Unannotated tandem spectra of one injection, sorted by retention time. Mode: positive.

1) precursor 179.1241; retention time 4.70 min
123.0446 999
161.0951 825
105.0338 477
117.0703 303
173.0459 258
119.0774 238
151.0825 219
139.0159 187
169.0827 180
168.0398 174
105.0702 168
112.9930 161
155.0453 161
91.0480 155
96.9637 155
103.0524 155
115.0525 155
138.1382 155

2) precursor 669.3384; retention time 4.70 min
169.1022 999
118.0728 880
227.1423 745
609.2640 728
178.0804 677
141.0669 609
369.1594 609
316.2842 592
131.0821 525
288.2883 508
345.8610 491
667.3578 491
173.1001 474
185.0857 474
344.1990 474
109.0673 457
179.0901 457
354.2010 457

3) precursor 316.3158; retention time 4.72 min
280.2638 999
149.0589 554
281.2666 229
250.2520 164
150.0642 109
298.2730 104
105.0324 101
214.2148 88
197.1858 60
263.2384 57
299.2727 47
251.2534 42
262.2523 41
107.0867 38
120.0796 38
261.1952 37
282.2681 37
283.1935 36

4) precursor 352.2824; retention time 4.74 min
334.2377 999
335.2416 259
196.0943 163
156.0668 92
147.1171 89
266.1705 89
131.0842 78
336.2294 66
206.8014 64
229.1887 64
182.0798 62
231.2085 62
350.2367 62
133.0953 60
156.0943 60
333.9874 60
246.1917 57
291.1929 57

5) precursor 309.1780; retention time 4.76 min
107.0476 999
277.1257 915
162.0667 894
273.1833 873
267.1026 820
307.1925 820
235.0754 789
147.0783 705
161.0583 705
291.1938 684
163.0727 621
137.0590 610
147.0469 589
289.1790 557
175.1118 526
128.0636 484
119.0478 473
185.0967 463

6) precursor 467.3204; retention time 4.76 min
261.1067 999
465.2727 976
121.0414 908
449.2572 817
351.2233 772
163.1148 658
127.1173 590
139.0511 590
146.0706 590
277.1859 590
359.6816 590
379.1820 590
149.0535 567
293.1209 567
311.1294 567
326.1632 567
406.2523 567
105.0716 545

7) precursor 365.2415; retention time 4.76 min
347.1938 999
95.0846 283
348.2015 245
158.0880 226
347.2557 226
91.0517 220
183.0309 201
331.2026 201
345.2436 201
127.1159 189
363.2138 189
170.0951 176
246.0951 176
222.0942 170
350.2342 170
306.2492 163
124.0558 157
205.1065 151

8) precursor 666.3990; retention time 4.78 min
649.3065 999
155.0707 459
650.3033 392
173.0832 247
651.3087 148
111.0429 122
131.0872 120
165.0914 120
528.2538 117
113.0585 115
664.4070 115
227.1403 112
467.2242 107
587.2794 102
365.1355 99
281.1351 89
347.1816 89
349.1948 89

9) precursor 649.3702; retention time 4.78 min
155.0699 999
337.1046 968
338.1098 393
605.2845 348
321.1998 333
111.0432 325
209.1499 325
351.2097 318
467.2263 272
261.1086 265
309.2001 265
599.8159 250
477.2307 242
303.1430 235
365.1335 219
376.2260 219
143.0858 212
173.0784 212

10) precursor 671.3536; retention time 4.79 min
669.2769 999
651.3215 134
667.3331 129
337.1014 117
455.1934 105
185.0965 102
365.1364 96
483.7489 93
205.1249 88
357.1674 88
389.1841 88
650.3134 88
393.1106 85
464.2012 85
161.1006 82
431.2171 82
485.2545 82
506.7612 82

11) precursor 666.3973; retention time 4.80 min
649.3005 999
217.1077 572
155.0704 473
527.2501 410
218.1124 381
650.3109 352
467.2262 329
111.0444 306
664.2881 277
587.2814 237
173.0827 225
321.1994 225
349.2023 219
322.2060 214
529.2514 214
141.0677 202
288.1649 202
664.3214 196

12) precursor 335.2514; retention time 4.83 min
149.0598 999
333.2033 934
95.0835 429
150.0634 420
105.0294 373
317.2064 373
301.1786 345
318.2508 299
326.1561 299
228.0661 271
123.0799 261
295.0518 261
104.0773 252
248.1049 243
316.1296 243
193.1634 233
235.2076 233
264.0178 233

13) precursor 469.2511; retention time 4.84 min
409.1815 999
125.0944 586
125.1166 551
359.2067 551
282.1761 517
105.0720 500
233.0821 482
467.2763 482
147.1167 431
216.1548 431
427.2599 431
121.0451 413
141.0677 413
261.1124 413
262.1126 413
271.2683 413
309.1685 413
417.3271 413

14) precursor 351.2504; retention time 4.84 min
334.2319 999
349.1964 913
209.1154 448
246.1170 431
335.2278 431
125.0941 413
318.2224 413
155.1047 396
176.0537 396
193.1192 396
253.1538 396
107.0846 379
135.1116 379
227.1093 379
210.1345 362
275.1002 362
315.2288 362
317.2300 362

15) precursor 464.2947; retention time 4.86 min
147.1165 999
387.1999 706
119.0868 261
388.2010 243
148.1201 193
267.1557 190
328.1887 184
327.1769 168
207.1362 140
314.1882 103
252.1077 100
391.3896 96
257.2513 93
285.9024 87
163.1108 84
171.1195 84
211.0289 84
109.0981 78

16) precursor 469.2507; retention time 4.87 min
261.1104 999
409.1847 622
147.1140 426
466.2459 267
233.0750 251
119.0838 202
436.2833 202
467.2974 196
410.1839 186
342.1695 164
391.1971 158
449.2974 153
160.1195 147
167.1055 147
277.1885 147
91.0499 142
196.1066 142
331.1377 142

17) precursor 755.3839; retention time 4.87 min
515.2250 999
129.0689 637
753.4409 587
210.1374 562
195.1139 549
143.0846 524
419.2426 512
695.2936 462
559.3167 400
121.0651 387
255.1477 375
431.4790 362
127.0568 337
178.1096 337
276.1595 337
474.7866 337
173.0904 325
419.1571 325

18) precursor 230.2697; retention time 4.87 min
149.0613 999
228.2656 928
168.0837 414
151.0703 385
187.1372 385
209.0637 371
119.0861 342
106.0645 314
123.1120 314
118.0750 300
160.9837 300
105.0390 285
114.9651 285
169.0207 285
228.1623 285
227.9581 271

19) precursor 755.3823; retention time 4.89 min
253.1554 999
105.0696 902
129.0706 818
195.1147 708
235.1436 611
141.0724 527
394.2507 527
193.0999 514
389.2214 485
573.3317 485
594.9948 472
395.1778 430
373.2084 416
97.1028 402
427.1243 402
132.0925 388
283.1690 388
455.2030 388

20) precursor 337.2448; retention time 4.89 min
335.2160 999
319.1960 431
321.2422 312
281.0850 302
189.1253 275
234.1172 257
239.1794 257
105.0701 247
136.0847 247
243.1967 247
305.2132 247
210.1431 238
301.2204 229
329.2480 229
113.0670 220
157.0946 220
253.0115 220
299.1832 220

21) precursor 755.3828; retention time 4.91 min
167.0871 999
253.1555 676
195.1167 598
695.2841 470
207.1087 441
193.1177 392
422.2568 392
753.4234 392
254.1559 362
313.1211 362
105.0722 343
455.2042 343
753.3067 343
223.1533 323
752.4166 313
179.8278 294
626.3848 294
753.3547 294

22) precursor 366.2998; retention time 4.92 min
348.2535 999
349.2552 276
210.1091 66
212.1278 61
170.0797 53
350.2552 46
149.1359 30

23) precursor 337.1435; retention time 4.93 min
303.1600 999
211.0923 921
163.0715 763
322.2143 763
127.1127 710
197.0124 710
280.1855 710
211.0635 684
243.2058 684
167.0668 657
209.1555 657
250.0943 657
119.0838 631
151.0750 631
230.0159 631
276.2356 631
173.1237 605
198.0100 605

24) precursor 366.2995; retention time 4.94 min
348.2527 999
349.2568 184
212.1285 87
210.1124 41

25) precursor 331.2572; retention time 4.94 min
149.0594 999
105.0330 244
294.2132 169
275.1981 157
217.1218 147
329.2225 144
155.1443 132
189.1252 128
155.0676 113
247.2056 106
150.0644 103
213.1845 100
252.2108 94
125.0565 91
257.0153 91
116.0677 88
199.0579 85
115.9071 81

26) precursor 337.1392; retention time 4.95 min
335.2208 999
335.1756 326
151.0726 237
257.1970 207
161.0997 200
198.0353 185
301.2151 185
321.1873 185
111.0820 178
237.1510 178
275.2452 178
161.9917 170
318.2032 170
217.1938 163
245.0762 163
181.1218 155
331.1447 155
95.0815 148

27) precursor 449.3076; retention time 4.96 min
447.2828 999
119.0926 759
137.0606 680
435.2703 599
125.0365 580
117.0702 540
169.0155 540
179.0022 540
278.1127 540
329.2082 520
399.2924 520
107.0702 500
295.7045 500
297.1526 500
347.2095 500
429.3033 500
437.2346 500
261.1071 480

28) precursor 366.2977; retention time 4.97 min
348.2525 999
349.2579 282
350.2558 62
280.1889 36
170.0782 35
243.0923 34
224.1272 33
292.1967 33
131.0843 31

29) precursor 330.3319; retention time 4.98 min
149.0589 999
105.0328 238
294.2801 228
295.2817 175
293.2045 152
275.2007 128
295.2243 107
150.0628 97
264.2676 81
237.2213 78
215.1182 76
170.9909 71
126.1015 65
155.1515 65
223.1087 65
257.1651 65
155.1121 63
197.0096 63

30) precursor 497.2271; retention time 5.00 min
261.1067 999
262.1101 292
147.0815 264
335.1402 254
381.6910 245
183.1035 236
258.0938 236
123.1163 226
157.1244 226
307.1962 226
465.2296 226
495.2987 226
194.1622 217
221.1177 217
293.1725 217
385.7338 217
401.7395 217
461.3308 217

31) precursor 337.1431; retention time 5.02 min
335.2188 999
296.2545 373
155.0527 360
253.1379 360
173.1426 346
243.2121 346
143.0940 333
197.1213 333
241.1575 333
242.1094 320
305.1784 320
231.1996 306
267.2129 306
291.0897 306
317.1908 306
183.1278 293
195.1109 293
236.0805 293

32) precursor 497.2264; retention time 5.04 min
261.1080 999
495.3104 478
262.1135 317
477.2966 301
207.1353 252
151.1142 209
381.1010 193
183.1014 188
259.1694 166
425.2565 166
141.0960 156
148.0792 156
246.1637 150
461.2924 150
337.1147 145
459.2620 145
137.0629 140
182.0853 140

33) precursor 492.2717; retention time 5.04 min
149.0597 999
105.0332 523
193.0871 452
341.1023 436
149.0216 281
117.0913 262
265.1071 218
399.1483 210
342.1093 170
189.1307 166
490.3064 147
303.0494 123
393.8322 123
133.0998 111
247.2068 111
340.2337 111
122.0323 107
145.0151 107

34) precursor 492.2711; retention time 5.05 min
149.0597 999
193.0861 757
117.0914 539
341.1025 474
105.0336 241
211.0947 187
342.1046 185
265.1075 142
490.3184 102
150.0633 90
149.0263 88
489.2814 67
489.3716 67
194.0902 60
475.1993 58
118.0941 50
207.0705 50
266.1075 50

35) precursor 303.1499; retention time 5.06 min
113.0585 999
221.1848 711
191.1816 538
218.1002 538
229.1665 480
282.1661 480
107.0846 442
143.9945 442
151.1134 442
152.0812 442
177.1555 442
243.1006 442
251.2025 442
265.2210 442
178.0565 423
257.1939 423
95.0525 404
125.0632 404

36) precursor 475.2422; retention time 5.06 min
149.0592 999
193.0846 531
173.1342 413
105.0320 384
117.0893 261
106.0358 211
189.0870 207
145.0979 173
473.2408 173
233.1536 164
163.0770 156
150.0667 152
207.0718 143
341.0980 135
307.2090 131
456.3326 131
105.0737 114
189.1143 114

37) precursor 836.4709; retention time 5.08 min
699.3264 999
459.2366 614
541.2437 590
759.3403 565
128.0617 529
221.1288 518
639.3091 518
141.0742 505
145.1014 505
143.0847 481
195.1130 469
376.1218 433
700.3206 421
134.0927 397
155.0862 397
157.0996 397
297.1820 397
192.1037 385

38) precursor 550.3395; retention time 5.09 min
473.2369 999
233.1549 614
173.1309 321
547.3605 284
131.0827 198
413.2089 198
234.1542 190
117.0671 141
474.2341 123
174.1350 118
548.3665 112
414.2178 103
337.1007 100
293.1723 98
115.0567 92
335.2059 92
499.3115 92
519.3425 92

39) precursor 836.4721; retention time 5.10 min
699.3197 999
700.3332 475
759.3423 475
193.1016 450
459.2390 442
639.3059 360
123.0798 328
141.0677 328
761.3406 328
221.1331 319
179.0865 311
167.0814 303
169.1023 295
612.6123 295
461.2413 287
481.2151 287
339.1951 279
109.1022 270

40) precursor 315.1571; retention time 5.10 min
149.0591 999
105.0329 557
277.2224 187
151.0604 169
279.2228 151
91.0525 144
131.0854 122
150.0656 119
187.1492 108
135.1177 104
222.1238 104
159.0795 101
243.1222 101
215.1416 93
227.1733 93
171.0767 90
184.0573 90
254.2464 90

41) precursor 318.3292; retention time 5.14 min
316.3210 999
300.2888 872
282.2770 579
301.2873 318
149.0595 267
283.1835 223
265.2498 178
107.0846 172
207.1475 159
219.0614 159
241.0587 159
177.1687 153
197.1884 153
237.1112 153
291.1643 153
156.1067 146
105.0331 140
110.0701 140

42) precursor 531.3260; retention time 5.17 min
119.0853 999
263.1283 242
133.0640 200
397.1991 122
411.1753 122
120.0890 103
529.3329 74
243.1005 63
412.1813 62
91.0563 57
235.1502 54
187.1099 48
116.0806 45
133.1021 45
117.0681 44
307.1133 42
105.0689 41
103.0568 37

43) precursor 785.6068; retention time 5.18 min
268.2616 999
371.3263 754
437.1937 360
269.2663 309
372.3286 255
434.1852 191
438.1963 159
415.2141 140
373.1890 130
432.2501 130
416.2228 121
131.0797 111
300.1144 89
93.0644 86
454.2901 86
757.3860 86
191.0689 83
338.2195 83

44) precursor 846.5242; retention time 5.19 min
415.2109 999
437.1942 959
119.0854 432
135.0777 410
432.2352 203
416.2138 189
417.2188 185
433.2403 153
107.0861 131
533.2888 127
786.3735 127
842.3561 127
566.0798 120
785.3394 113
843.3574 113
476.7726 109
341.0924 105
356.2544 98

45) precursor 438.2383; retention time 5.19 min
435.2853 999
436.2879 918
279.1880 294
418.2736 286
147.1177 279
257.1237 235
327.2269 220
106.0788 213
392.2436 184
213.0614 176
309.2663 176
434.3000 176
93.0413 169
98.9749 169
155.0428 169
183.1008 169
203.1803 169
262.1987 169

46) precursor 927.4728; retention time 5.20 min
923.0114 999
924.0070 411
923.4374 372
193.0991 305
305.1872 300
925.3657 283
688.2980 261
925.0129 255
117.0696 244
924.4201 239
169.1026 227
747.3215 227
197.1353 205
129.0722 194
704.3033 194
215.0825 183
511.3376 183
523.2620 183

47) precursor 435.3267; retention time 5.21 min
121.0388 999
119.0872 696
417.2744 656
433.2604 423
166.0892 160
415.2114 160
91.0498 154
129.0539 154
273.1494 154
107.0886 148
231.1301 148
120.0906 143
228.1232 143
330.9457 143
382.1847 143
111.0778 137
135.1123 137
191.0983 137

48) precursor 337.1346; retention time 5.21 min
335.2193 999
317.2035 69
105.0288 60
156.0708 58
93.0663 56
211.0636 56
321.1387 56
153.0954 51
276.2258 51
297.1389 51
151.1069 49
169.0853 49
237.2123 49
317.1698 49
129.0593 47
189.1279 47
195.1693 47
200.0803 47

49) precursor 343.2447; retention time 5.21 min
163.0755 999
105.0332 433
164.0786 226
106.0378 137
153.0751 111
164.1270 107
274.1347 107
106.0686 100
109.1010 100
323.1467 100
123.0524 96
137.1351 96
257.1078 96
137.0966 92
196.1845 92
279.0984 92
109.0316 89
205.1634 89

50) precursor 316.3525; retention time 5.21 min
149.0591 999
105.0335 178
150.0632 126
263.2284 81
278.2354 61
283.2057 61
277.1973 59
97.0694 54
107.0929 54
126.0614 54
131.0866 54
194.1595 54
280.2256 54
93.0682 52
191.1404 52
237.1783 52
217.1235 50
274.2170 50

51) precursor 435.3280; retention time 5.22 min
121.0396 999
91.0529 448
400.2583 448
105.0043 379
428.2713 367
433.2603 345
433.3025 333
131.0834 310
175.1420 310
315.1651 310
217.1234 299
249.1174 299
282.1693 287
417.2812 287
135.0827 276
188.9885 276
370.2716 276
197.1129 264

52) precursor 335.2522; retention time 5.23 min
149.0569 999
333.2101 662
150.0620 623
105.0359 597
277.2147 558
152.0395 402
121.0993 350
135.1168 324
281.2282 311
220.1457 299
222.9899 299
273.1479 299
126.0100 285
180.1372 285
221.9608 285
249.1519 285
315.1827 285
168.0500 272

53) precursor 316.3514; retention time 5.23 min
149.0598 999
163.0725 347
105.0330 239
297.2450 188
263.1945 164
279.2310 164
283.1956 150
106.1054 141
109.0316 141
177.0655 141
281.2102 141
261.1983 131
280.2354 127
196.1093 122
273.2859 122
287.1543 122
126.0948 117
147.0068 117

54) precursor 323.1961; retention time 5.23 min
321.1088 999
321.2019 383
259.1675 314
133.0647 215
107.0490 197
151.0746 181
176.0795 163
185.0952 121
189.0905 115
308.2951 112
131.0471 103
177.0912 99
130.0732 92
281.1140 85
209.0923 82
230.1296 80
263.1345 76
106.0829 73

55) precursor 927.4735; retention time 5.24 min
507.2327 999
567.2603 793
923.0123 732
747.3184 427
305.1907 419
155.0849 336
247.1471 336
687.2964 336
130.0777 313
119.0817 305
447.2079 305
105.0695 297
508.2368 297
628.2938 290
924.0215 290
171.1170 274
205.0979 274
232.1182 274

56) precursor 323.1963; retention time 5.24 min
321.1091 999
321.2019 239
176.0809 75
229.1190 46
177.0887 43
191.1074 41
259.1675 41
289.1796 41
151.0763 39
185.0907 38
304.2205 37
308.2944 36
105.0683 31
287.1641 30
301.0279 30

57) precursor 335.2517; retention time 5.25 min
333.2021 999
333.1595 602
150.0629 558
106.0378 485
239.9733 456
149.0582 426
287.1409 397
319.2428 397
216.1372 353
304.0991 353
326.1919 353
333.2294 353
111.0443 338
180.0652 338
193.1219 338
195.1332 338
237.1387 338
98.9789 323

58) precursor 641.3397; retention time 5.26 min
143.0870 999
199.1513 807
639.2653 768
130.0742 474
300.1317 461
477.2853 436
147.1136 423
227.0554 397
227.1317 371
328.1953 371
534.1385 371
129.0684 359
171.1172 359
639.4375 359
267.0083 346
466.0795 333
165.1288 320
234.1933 320

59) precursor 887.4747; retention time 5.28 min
545.3441 999
547.3478 930
517.3072 860
885.4713 837
884.3566 721
433.5091 697
884.4283 697
330.1252 627
882.5068 627
506.2376 604
101.0949 581
379.1626 581
425.2278 581
519.2990 581
543.3175 581
631.8009 581
193.9740 558
249.1300 558

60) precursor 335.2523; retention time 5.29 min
333.2067 999
236.0134 713
105.0675 696
149.0604 624
150.0625 624
212.1048 607
333.1666 589
317.1997 553
298.8310 517
319.2261 482
303.1152 464
313.0755 428
130.0914 410
131.0456 410
279.9228 410
109.1013 392
155.0973 392
183.0363 392

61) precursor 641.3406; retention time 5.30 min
199.1489 999
117.0693 726
325.1765 711
200.1563 696
129.0698 590
259.1587 575
157.0995 545
335.2156 515
107.0930 484
353.2025 484
622.2664 484
107.0517 409
267.0504 409
304.1615 409
349.1671 409
536.1622 409
342.1766 393
343.2220 393

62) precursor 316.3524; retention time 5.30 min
149.0600 999
105.0338 323
150.0610 128
106.0870 116
314.2657 68
106.0390 65
307.6984 63
115.0354 60
238.0367 60
279.1316 60
202.1670 58
299.2023 58
163.0750 56
181.1260 56
260.0429 56
283.1689 56
283.8687 56
187.0718 53

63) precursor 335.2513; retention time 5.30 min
149.0603 999
333.2042 527
109.1001 327
195.0999 300
277.2115 282
147.1202 254
157.1020 254
133.1228 245
239.1393 245
219.1321 227
266.1414 227
150.9993 218
162.9193 218
244.1650 218
245.1634 218
107.0352 209
155.1047 209
246.1107 209

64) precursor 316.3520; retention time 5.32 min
149.0594 999
106.0857 159
105.0331 155
301.2203 120
150.0638 83
155.1034 61
279.2321 56
298.3050 53
277.1718 50
261.1833 44
219.1027 42
231.0968 42
260.1263 42
169.1318 41
121.1016 40
157.1120 40
217.9475 40
281.2072 40

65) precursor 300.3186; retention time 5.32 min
282.2785 999
283.2834 223
252.2652 179
264.2741 120
129.0683 118
159.1372 100
250.1447 79
135.1192 76
269.1731 76
157.1020 71
253.2727 71
155.1517 68
245.2350 68
281.2054 68
100.0739 65
128.8403 65
251.1331 65
265.2534 65

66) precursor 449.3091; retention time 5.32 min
431.2512 999
121.0412 868
432.2548 524
432.5078 459
299.1734 442
368.2849 442
447.2499 442
115.0418 426
313.2514 426
291.2051 409
369.1783 409
369.2700 409
433.2938 409
126.0658 393
165.9892 393
209.0923 377
266.1868 377
348.2240 377

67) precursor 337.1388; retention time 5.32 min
335.2171 999
200.1056 104
277.1453 90
319.2234 90
205.1596 87
291.2356 87
215.1853 84
169.1215 80
264.1685 80
290.8862 80
318.2010 80
147.1202 77
295.1611 77
335.2747 77
229.1905 74
269.0198 74
321.1802 74
261.1663 70

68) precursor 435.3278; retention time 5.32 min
417.2762 999
121.0384 587
418.2739 573
327.2773 426
213.1641 397
233.0657 382
257.1365 382
417.0752 382
356.3348 367
377.1520 367
259.1747 352
261.1277 352
353.1786 352
95.0505 338
204.1451 338
229.0701 338
408.5030 338
417.2195 338

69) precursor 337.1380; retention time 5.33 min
335.2188 999
301.2155 85
317.2045 85
251.0954 66
161.8451 64
226.1335 64
319.2243 64
300.6762 61
303.1638 61
307.1895 61
190.0945 57
219.1734 57
334.1947 57
138.0588 54
215.0629 54
231.1453 54
250.0976 54
252.1331 54

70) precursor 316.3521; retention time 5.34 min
149.0593 999
105.0340 249
150.0642 144
299.2609 31

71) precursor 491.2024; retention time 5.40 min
334.0960 999
149.0593 186
475.1041 159
335.0975 154
105.0327 130
371.0802 76
267.0523 55
249.0433 44
476.1123 39
336.0900 32

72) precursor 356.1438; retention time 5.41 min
149.0594 999
105.0327 228
339.2538 77
160.9899 59
253.1220 53
321.2442 53
322.3093 53
354.0767 43
193.1191 41
337.2328 41
354.1621 41
263.1009 40
123.0457 39
347.6675 39
119.0860 37
215.0190 37
354.2269 37
148.8568 36

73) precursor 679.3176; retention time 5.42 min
365.1351 999
337.1062 619
366.1405 362
338.1089 98
365.2025 98
95.0834 72
677.3702 62
677.4137 54
349.1632 52
368.6587 52
356.1305 50
199.1448 49
303.6761 49
151.0750 44
345.2213 44
471.3480 44
280.3186 42
239.1238 40

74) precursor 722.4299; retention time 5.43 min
645.3088 999
345.2039 560
646.3140 443
225.1622 380
285.1846 349
405.2311 325
183.1206 247
169.0982 208
346.2035 204
141.0727 180
95.0815 168
115.0517 168
465.2463 165
184.1207 157
131.0820 149
145.1024 141
337.1085 129
585.2923 125

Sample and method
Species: Homo sapiens
Acquired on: maXis
Preparation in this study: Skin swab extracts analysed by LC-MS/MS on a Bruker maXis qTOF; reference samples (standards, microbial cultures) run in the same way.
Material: skin swab
Project: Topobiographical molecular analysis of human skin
